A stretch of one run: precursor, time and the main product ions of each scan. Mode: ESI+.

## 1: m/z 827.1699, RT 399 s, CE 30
184.0734 100
185.0766 5

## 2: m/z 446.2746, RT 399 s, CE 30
65.7184 79
73.3184 76
88.1117 100
196.3253 84
257.3506 93

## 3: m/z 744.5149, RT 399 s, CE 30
81.8231 41
96.2799 40
106.6511 35
113.1893 35
184.0739 100
198.9564 41
603.4987 56

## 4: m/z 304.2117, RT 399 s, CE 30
83.0080 87
132.6726 84
139.6148 87
173.6431 99
251.2382 100

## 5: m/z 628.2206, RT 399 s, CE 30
89.0594 94
133.0868 82
166.0826 80
193.7749 93
463.2527 100

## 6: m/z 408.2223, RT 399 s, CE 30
66.8073 96
68.6753 83
93.5864 100
107.6777 84
154.9452 96
194.1358 93

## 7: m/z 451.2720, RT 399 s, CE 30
61.7413 89
72.8936 83
85.2940 85
91.5795 92
94.2200 83
164.1778 100
287.2014 96

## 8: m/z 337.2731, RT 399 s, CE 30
67.4985 100
78.7556 87
112.5050 94
123.6754 83

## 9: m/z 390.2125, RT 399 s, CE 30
66.6760 16
66.9388 14
70.5401 16
71.0856 16
149.0232 100
182.5382 15

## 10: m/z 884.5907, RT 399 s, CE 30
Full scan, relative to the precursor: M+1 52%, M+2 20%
184.0732 100
826.5343 4

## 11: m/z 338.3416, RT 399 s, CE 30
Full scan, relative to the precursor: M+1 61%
58.9647 45
69.2583 43
81.3199 51
81.5240 54
233.8406 51
264.3350 55
338.3410 100

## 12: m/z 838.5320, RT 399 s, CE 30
184.0731 100
524.3123 3
665.4556 4

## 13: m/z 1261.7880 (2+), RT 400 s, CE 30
344.7116 4
355.0021 3
643.4745 8
665.4541 100
666.4595 42
667.4611 6
789.4457 49
790.4407 17
848.5189 52
849.5198 22
1151.2000 4

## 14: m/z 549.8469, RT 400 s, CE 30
83.9851 99
107.0526 94
195.9733 87
424.4904 100

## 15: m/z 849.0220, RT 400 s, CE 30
131.0852 3
146.9816 62
184.0730 6
487.2226 5
643.4718 5
665.4535 100
666.4569 50
789.4459 16
790.4478 9

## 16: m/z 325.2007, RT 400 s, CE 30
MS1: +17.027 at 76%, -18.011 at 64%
67.5435 100
76.7225 99
84.3682 82
91.2635 76
113.8927 93
297.9443 92

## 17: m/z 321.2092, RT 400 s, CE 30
52.6243 95
64.2544 100
66.4530 88
204.0177 85

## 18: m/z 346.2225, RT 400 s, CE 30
50.9567 77
65.9886 74
68.9540 73
104.8555 82
112.9168 81
112.9270 73
113.8523 78
126.0020 79
127.0003 75
140.9345 81
156.0953 77
156.8594 93
162.9923 74
164.1937 97
189.9942 75
268.7328 100
297.7075 78
342.6729 85

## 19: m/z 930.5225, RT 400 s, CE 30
116.1322 12
146.9819 25
172.8936 11
184.0744 18
321.2955 11
326.6599 11
542.7155 12
665.4528 100
666.4576 13
789.4529 28
848.5209 23

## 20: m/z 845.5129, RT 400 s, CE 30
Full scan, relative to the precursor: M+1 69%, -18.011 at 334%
125.0003 11
184.0731 100
341.1790 13
524.3123 54
525.3146 11
662.4873 10

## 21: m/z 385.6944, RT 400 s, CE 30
71.0855 32
97.0649 62
109.0648 43
115.0755 55
143.0704 100

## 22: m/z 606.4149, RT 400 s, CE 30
79.1150 25
81.0796 27
184.0729 100
387.8464 27

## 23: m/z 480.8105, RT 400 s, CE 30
51.9344 95
60.7137 92
67.6046 85
75.8083 84
86.9993 88
89.7127 84
92.6834 90
101.6509 100

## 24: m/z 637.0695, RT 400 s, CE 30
71.7579 94
72.7235 89
73.1511 95
99.4280 100
187.9527 93

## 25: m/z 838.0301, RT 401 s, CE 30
184.0731 100
665.4553 4

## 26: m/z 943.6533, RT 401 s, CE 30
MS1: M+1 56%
126.9190 4
184.0732 100
300.0160 7
301.0120 11
302.0057 5
524.3141 18

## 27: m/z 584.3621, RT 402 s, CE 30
84.0807 67
89.0594 56
120.0574 100
122.0540 31
123.1168 72
133.0854 47
202.1067 83
216.1214 42
220.1735 29
285.1854 42
568.3713 33

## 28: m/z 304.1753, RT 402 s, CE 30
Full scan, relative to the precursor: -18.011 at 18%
69.8692 96
83.2553 91
171.7508 97
297.6035 100

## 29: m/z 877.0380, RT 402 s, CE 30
123.1166 90
146.9814 27
166.1594 92
167.1622 26
183.1767 23
184.0734 69
202.1073 87
216.1231 65
284.1846 49
285.1841 72
298.2034 53
367.2616 46
647.4651 37
693.5008 33
857.5447 67
858.0549 75
858.5519 100
859.0624 55

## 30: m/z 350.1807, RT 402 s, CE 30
67.2097 92
88.0344 100
175.7675 85
298.2668 84

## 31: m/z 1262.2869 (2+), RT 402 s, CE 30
665.4572 100
666.4612 74
776.3910 19
789.4468 44
848.5144 67
849.5312 32

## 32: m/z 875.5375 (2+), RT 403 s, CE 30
166.1594 29
184.0739 27
202.1084 9
216.1241 20
236.6137 8
285.1823 16
298.2005 15
455.0711 8
574.3672 10
750.9948 10
786.2514 8
857.0410 8
857.5479 70
858.0509 100
875.5502 13
1133.7297 14
1548.9631 28
1549.9214 18

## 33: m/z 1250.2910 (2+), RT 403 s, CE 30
184.0742 100
665.4557 81
695.3241 46
798.6816 49
2203.8523 47

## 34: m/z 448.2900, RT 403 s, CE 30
88.1120 100
97.0647 28
101.9792 31
127.8895 29
145.0065 27
310.0581 27
320.9117 28

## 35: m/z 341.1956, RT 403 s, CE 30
50.0455 100
64.0790 100
84.8878 89
140.0556 84
231.2191 94

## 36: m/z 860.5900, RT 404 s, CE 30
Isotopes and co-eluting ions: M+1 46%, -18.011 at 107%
94.9274 4
184.0731 100
208.7190 4
232.3084 4
240.4821 4
677.5068 6

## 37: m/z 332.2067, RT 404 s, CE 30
57.2140 84
96.5688 70
103.6685 74
112.8362 76
169.0858 100
282.1157 73

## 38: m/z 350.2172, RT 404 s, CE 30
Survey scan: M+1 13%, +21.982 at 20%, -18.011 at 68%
59.5004 90
79.3024 89
84.2612 83
90.9747 87
113.0598 97
136.3622 85
166.4893 88
276.8168 100

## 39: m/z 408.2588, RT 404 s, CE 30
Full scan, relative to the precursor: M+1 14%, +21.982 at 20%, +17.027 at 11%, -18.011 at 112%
70.6117 88
78.3277 81
89.0596 95
177.4865 98
269.5628 100

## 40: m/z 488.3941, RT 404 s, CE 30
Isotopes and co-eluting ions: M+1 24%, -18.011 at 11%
63.1939 37
82.3106 48
88.1119 100
164.6019 42
346.2924 40
348.3666 42

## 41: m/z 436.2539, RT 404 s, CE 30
71.0856 24
110.0996 16
112.9134 16
149.0230 100
195.7953 17
378.3226 17

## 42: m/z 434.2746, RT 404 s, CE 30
57.0319 50
70.0640 58
88.1120 100
97.0642 69
235.2386 57
246.1983 58
406.1568 55

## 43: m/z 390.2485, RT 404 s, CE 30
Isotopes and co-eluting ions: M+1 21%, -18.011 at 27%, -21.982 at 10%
57.0701 11
88.1120 24
99.0438 10
149.0229 100

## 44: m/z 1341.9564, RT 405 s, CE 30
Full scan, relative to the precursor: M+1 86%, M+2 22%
184.0732 100
262.2526 13
276.0543 14
348.3357 13
451.9986 14

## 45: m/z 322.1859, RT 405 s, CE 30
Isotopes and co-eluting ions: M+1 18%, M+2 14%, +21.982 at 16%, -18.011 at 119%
136.5260 71
149.8727 100
304.7203 83

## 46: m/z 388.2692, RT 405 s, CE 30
54.2322 21
88.1119 100
108.6705 22
139.7336 21
160.8468 31
194.4153 23
330.6958 22

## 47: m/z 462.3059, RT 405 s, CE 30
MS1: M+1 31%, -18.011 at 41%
59.0604 97
88.1116 100
102.1280 92
344.6881 89

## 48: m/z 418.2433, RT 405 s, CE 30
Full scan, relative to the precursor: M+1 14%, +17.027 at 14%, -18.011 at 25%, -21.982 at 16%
88.1121 100
99.0442 53
100.8942 45
177.0107 56

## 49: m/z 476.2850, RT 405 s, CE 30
88.1117 100
115.1488 83
155.9590 72
200.1186 76

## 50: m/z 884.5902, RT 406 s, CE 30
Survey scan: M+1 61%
184.0732 100

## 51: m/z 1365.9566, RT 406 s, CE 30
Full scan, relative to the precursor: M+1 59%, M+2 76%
155.0814 16
175.1396 16
184.0733 100
234.2413 17
1320.8160 19

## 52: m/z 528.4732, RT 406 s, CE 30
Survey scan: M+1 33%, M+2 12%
56.7451 9
59.0602 100
72.3467 10
75.8828 10
88.1121 12
109.2414 9
136.3931 10
164.3637 9

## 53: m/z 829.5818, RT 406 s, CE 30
184.0731 100
185.0766 27
186.0777 15
219.1731 3

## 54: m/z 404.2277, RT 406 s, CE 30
59.0608 35
70.3738 27
88.1118 100
88.1465 32
99.0436 33
192.2723 33

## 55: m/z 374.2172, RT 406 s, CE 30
88.1118 100
102.1280 57
115.9265 47
159.9920 50

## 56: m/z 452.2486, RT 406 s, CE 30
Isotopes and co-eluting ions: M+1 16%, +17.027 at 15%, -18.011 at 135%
89.0597 100
211.9918 87
305.9954 88
329.7956 88

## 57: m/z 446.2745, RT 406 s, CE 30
54.2875 34
59.8937 30
88.1119 100
89.7726 34
90.4834 34
99.6287 30
102.1278 44
116.6464 30
128.3879 29

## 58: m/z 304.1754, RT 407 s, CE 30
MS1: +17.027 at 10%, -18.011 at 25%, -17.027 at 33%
50.9684 95
63.0338 81
214.8046 100

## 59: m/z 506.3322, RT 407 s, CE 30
58.9117 36
83.1034 33
88.1122 100
134.9003 36
177.1060 31
307.2233 40
394.1666 69

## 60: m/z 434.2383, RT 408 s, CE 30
88.1119 100
97.0645 65
136.8308 53
377.3976 52
421.4310 56

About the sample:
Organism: Caenorhabditis elegans
Instrument: Thermo Orbitrap ID-X Tribrid
Sample: genotype: osm-8(dr170) ptr-23(dr180) double mutant; material: whole worms (day 1 adults); method: positive mode lipidomics, C18; time: day 1 adult; medium: NGM plates with OP50, 51 mM NaCl; sample source: C.Elegans tissue
Data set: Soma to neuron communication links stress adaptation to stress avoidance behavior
